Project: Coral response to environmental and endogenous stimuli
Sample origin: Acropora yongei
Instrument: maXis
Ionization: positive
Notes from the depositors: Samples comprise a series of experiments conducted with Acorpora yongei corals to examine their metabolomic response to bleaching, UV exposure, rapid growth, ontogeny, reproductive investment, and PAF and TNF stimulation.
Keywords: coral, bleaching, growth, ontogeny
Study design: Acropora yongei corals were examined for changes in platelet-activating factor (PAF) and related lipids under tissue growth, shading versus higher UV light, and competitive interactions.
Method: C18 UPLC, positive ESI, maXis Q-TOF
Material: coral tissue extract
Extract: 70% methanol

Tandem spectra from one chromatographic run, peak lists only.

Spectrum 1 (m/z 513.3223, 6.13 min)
m/z | 95.0862 | 104.1050 | 127.0785 | 140.0091 | 163.1112 | 165.0921 | 165.1330 | 185.0385 | 186.9111 | 215.0250 | 221.1171 | 244.1955 | 249.0743 | 265.1394 | 266.9020 | 269.1730 | 293.0485 | 297.0961 | 305.0938 | 305.2606 | 315.1201 | 329.2075 | 358.0992 | 363.3986 | 367.1299 | 395.2803 | 422.0262 | 435.1357
INTENSITY | 83 | 77 | 84 | 69 | 74 | 62 | 87 | 74 | 65 | 74 | 62 | 73 | 74 | 75 | 78 | 99 | 68 | 73 | 77 | 68 | 68 | 69 | 69 | 100 | 69 | 65 | 83 | 68

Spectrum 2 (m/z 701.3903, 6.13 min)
m/z | 121.0998 | 134.1124 | 168.0562 | 169.0613 | 184.0690 | 195.0654 | 230.1627 | 298.1398 | 299.1519 | 333.0135 | 342.1915 | 354.2195 | 359.1894 | 367.2023 | 379.1661 | 383.1408 | 389.2261 | 428.6506 | 446.0382 | 464.0030 | 485.6718 | 501.8076 | 521.1832 | 531.7404 | 539.2516 | 616.3520 | 644.3562 | 698.5444
INTENSITY | 59 | 62 | 45 | 39 | 51 | 47 | 45 | 47 | 40 | 45 | 53 | 45 | 100 | 40 | 43 | 42 | 57 | 48 | 41 | 45 | 48 | 45 | 51 | 51 | 40 | 49 | 42 | 44

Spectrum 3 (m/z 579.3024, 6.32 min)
m/z | 115.0360 | 134.0269 | 137.1367 | 147.0145 | 149.0214 | 175.0493 | 230.9931 | 249.0047 | 265.1456 | 276.9554 | 291.1673 | 292.1563 | 313.2762 | 339.1621 | 341.0508 | 342.0480 | 353.2654 | 354.2698 | 355.2750 | 357.1693 | 369.2183 | 371.2669 | 381.2495 | 382.9456 | 383.2573 | 423.2285 | 476.2527 | 519.2399
INTENSITY | 8 | 6 | 5 | 4 | 10 | 4 | 19 | 11 | 4 | 4 | 4 | 4 | 4 | 5 | 26 | 9 | 100 | 27 | 11 | 5 | 4 | 7 | 4 | 4 | 6 | 4 | 4 | 5

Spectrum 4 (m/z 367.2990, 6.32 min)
m/z | 95.0851 | 107.0863 | 109.0997 | 119.0857 | 123.0794 | 123.1185 | 125.0572 | 131.0833 | 133.1006 | 135.0788 | 137.0943 | 139.0765 | 149.0968 | 149.1338 | 153.1300 | 155.1056 | 179.1429 | 180.1484 | 182.1295 | 191.1439 | 193.1568 | 219.1711 | 293.2076 | 293.2844 | 303.2673 | 321.2754 | 331.2601 | 349.2740
INTENSITY | 24 | 37 | 24 | 27 | 85 | 20 | 20 | 22 | 45 | 44 | 20 | 20 | 25 | 22 | 45 | 19 | 100 | 18 | 21 | 36 | 20 | 20 | 28 | 18 | 65 | 23 | 26 | 36

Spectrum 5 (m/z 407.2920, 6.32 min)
m/z | 73.9903 | 91.0524 | 119.0779 | 124.0455 | 131.0849 | 132.0894 | 153.0484 | 162.9433 | 179.0186 | 199.0658 | 201.1604 | 218.0087 | 221.0784 | 221.9848 | 225.1599 | 251.0882 | 275.2041 | 276.0268 | 313.1973 | 318.1855 | 319.9106 | 335.1775 | 348.1995 | 371.2509 | 389.2631 | 390.2726 | 391.2898 | 405.2696
INTENSITY | 22 | 16 | 19 | 15 | 15 | 15 | 15 | 18 | 18 | 24 | 19 | 14 | 15 | 16 | 19 | 19 | 15 | 16 | 18 | 29 | 19 | 15 | 17 | 15 | 100 | 50 | 15 | 16

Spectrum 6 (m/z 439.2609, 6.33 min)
m/z | 95.0822 | 96.0882 | 98.9824 | 137.0925 | 139.1061 | 142.0201 | 155.0111 | 160.1205 | 161.1295 | 173.0225 | 177.9975 | 180.0318 | 203.0418 | 239.0970 | 265.8104 | 266.2843 | 267.2862 | 274.0728 | 284.2929 | 285.2999 | 293.1334 | 315.1091 | 349.2699 | 364.2615 | 387.1711 | 405.2335 | 437.1925 | 437.2508
INTENSITY | 4 | 4 | 4 | 4 | 4 | 4 | 5 | 4 | 3 | 4 | 4 | 3 | 4 | 4 | 4 | 100 | 31 | 3 | 15 | 7 | 4 | 4 | 5 | 5 | 4 | 7 | 4 | 4

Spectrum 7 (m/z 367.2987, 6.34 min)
m/z | 105.0668 | 107.0834 | 109.0990 | 123.0779 | 125.0585 | 133.1001 | 135.0784 | 135.1175 | 145.1021 | 147.1172 | 149.1023 | 151.1164 | 153.1277 | 162.9462 | 175.1464 | 179.1433 | 181.1195 | 182.1291 | 189.1617 | 203.1812 | 279.2638 | 293.2109 | 293.2862 | 294.2130 | 303.2682 | 321.2717 | 331.2619 | 349.2738
INTENSITY | 17 | 21 | 37 | 28 | 33 | 24 | 18 | 22 | 22 | 36 | 17 | 19 | 25 | 18 | 22 | 100 | 29 | 21 | 19 | 22 | 18 | 47 | 33 | 18 | 29 | 21 | 25 | 24

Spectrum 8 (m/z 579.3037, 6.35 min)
m/z | 104.1040 | 115.0516 | 149.0212 | 184.0698 | 189.1654 | 191.1056 | 193.0833 | 199.0241 | 249.0070 | 266.2849 | 269.0393 | 279.8095 | 307.0717 | 309.7138 | 337.6580 | 338.1671 | 341.0535 | 353.2686 | 391.3155 | 433.1999 | 476.2505 | 479.3095 | 482.3710 | 495.3070 | 575.8445 | 576.3882 | 577.3929 | 577.5316
INTENSITY | 19 | 16 | 17 | 25 | 16 | 16 | 16 | 17 | 27 | 19 | 16 | 16 | 16 | 16 | 25 | 27 | 21 | 100 | 18 | 23 | 21 | 17 | 20 | 16 | 18 | 59 | 74 | 16

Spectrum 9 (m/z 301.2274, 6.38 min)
m/z | 91.0717 | 105.0701 | 106.0761 | 107.0844 | 117.0679 | 118.9198 | 119.0878 | 131.0034 | 136.9311 | 145.1003 | 147.0328 | 154.9411 | 155.0860 | 159.1162 | 161.1353 | 162.9457 | 171.1173 | 172.9509 | 173.0530 | 174.9525 | 180.9591 | 192.9587 | 210.9697 | 213.1298 | 218.9538 | 223.0870 | 230.9762 | 262.1897
INTENSITY | 7 | 10 | 9 | 12 | 11 | 25 | 8 | 11 | 100 | 7 | 8 | 17 | 8 | 7 | 7 | 15 | 7 | 17 | 7 | 8 | 18 | 32 | 23 | 7 | 7 | 7 | 7 | 7

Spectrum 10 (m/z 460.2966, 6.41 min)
m/z | 95.0453 | 120.9639 | 133.0954 | 139.0709 | 142.9989 | 164.0299 | 176.9934 | 177.9940 | 185.1357 | 195.0050 | 217.0431 | 221.1228 | 228.0238 | 236.1091 | 241.1262 | 248.9107 | 255.0499 | 266.1252 | 303.1430 | 319.2702 | 331.1997 | 337.2660 | 368.2400 | 384.8798 | 391.0300 | 417.2369 | 418.2461 | 419.2308
INTENSITY | 12 | 20 | 15 | 12 | 13 | 14 | 55 | 14 | 12 | 13 | 14 | 18 | 15 | 12 | 12 | 14 | 12 | 14 | 12 | 12 | 13 | 13 | 15 | 13 | 13 | 100 | 31 | 21

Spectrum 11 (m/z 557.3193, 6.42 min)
m/z | 95.0829 | 103.0396 | 105.0717 | 109.0313 | 109.1003 | 110.1029 | 113.1297 | 123.1151 | 127.0425 | 137.1346 | 139.1085 | 149.0931 | 166.1625 | 173.1508 | 221.2268 | 229.1582 | 239.2371 | 240.2431 | 241.0551 | 257.2462 | 298.3114 | 305.2047 | 313.2720 | 314.2796 | 368.2018 | 371.2248 | 387.2938 | 539.2742
INTENSITY | 17 | 7 | 8 | 7 | 10 | 8 | 14 | 10 | 8 | 14 | 8 | 7 | 7 | 7 | 12 | 7 | 59 | 21 | 8 | 25 | 7 | 7 | 100 | 31 | 8 | 10 | 9 | 10

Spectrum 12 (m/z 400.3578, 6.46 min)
m/z | 91.0507 | 110.1044 | 117.0692 | 134.0687 | 141.1655 | 144.1013 | 145.1028 | 153.0511 | 159.1176 | 174.0216 | 174.9470 | 175.0233 | 178.0881 | 217.0560 | 218.8886 | 233.0918 | 236.9819 | 249.1624 | 257.2524 | 258.0488 | 261.1076 | 261.1462 | 270.0784 | 275.2640 | 287.1744 | 341.8605 | 345.8794 | 361.1754
INTENSITY | 43 | 43 | 43 | 43 | 41 | 100 | 56 | 50 | 51 | 59 | 46 | 54 | 42 | 47 | 41 | 44 | 44 | 44 | 76 | 43 | 52 | 42 | 43 | 43 | 47 | 62 | 54 | 44
